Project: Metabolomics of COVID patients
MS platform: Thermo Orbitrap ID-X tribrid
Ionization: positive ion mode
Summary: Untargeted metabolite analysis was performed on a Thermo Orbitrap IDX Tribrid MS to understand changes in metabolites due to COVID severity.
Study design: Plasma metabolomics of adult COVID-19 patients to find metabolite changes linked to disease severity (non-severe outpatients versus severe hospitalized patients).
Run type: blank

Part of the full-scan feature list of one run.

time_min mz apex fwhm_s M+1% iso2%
3.03 74.0967 4.1e5 2 - -
3.03 163.9809 2.0e5 17 - -
3.04 104.9484 7.1e5 6 - -
3.04 106.9640 7.1e5 24 - -
3.06 74.0967 4.7e5 4 - -
3.06 88.0760 4.4e5 5 - -
3.06 108.9594 2.5e5 2 - -
3.08 116.9862 3.3e6 8 - -
3.08 76.9535 2.8e5 3 - -
3.08 120.9432 1.8e5 3 - -
3.09 104.9636 2.8e6 11 - -
3.09 72.9374 8.9e5 45 - -
3.09 106.9640 7.1e5 2 - -
3.09 79.0215 5.0e5 2 - -
3.09 108.9594 2.6e5 2 - -
3.09 88.9687 4.5e5 10 - -
3.10 117.9714 7.4e5 3 - -
3.11 116.9861 3.3e6 2 - -
3.12 89.9613 3.4e5 24 - -
3.12 120.9432 1.7e5 3 - -
3.13 104.9484 6.7e5 1 - -
3.14 90.9480 1.4e6 8 - -
3.14 76.9535 3.2e5 2 - -
3.14 108.9594 2.9e5 3 - -
3.15 116.9862 3.3e6 2 - -
3.15 104.9484 7.2e5 3 - -
3.16 88.0760 4.6e5 5 - -
3.16 148.9759 3.0e5 3 - -
3.16 163.9807 1.5e5 18 - -
3.17 133.9663 1.1e6 23 - -
3.18 177.9561 1.2e6 6 - -
3.18 108.9594 3.0e5 10 - -
3.18 118.9793 1.6e6 2 - -
3.19 79.0215 4.9e5 4 - -
3.19 163.9727 1.4e5 5 - -
3.20 132.9585 1.6e6 2 - -
3.20 104.9483 6.8e5 2 - -
3.20 104.9636 2.9e6 2 - -
3.20 74.0967 4.7e5 6 - -
3.20 141.0027 4.6e5 6 - -
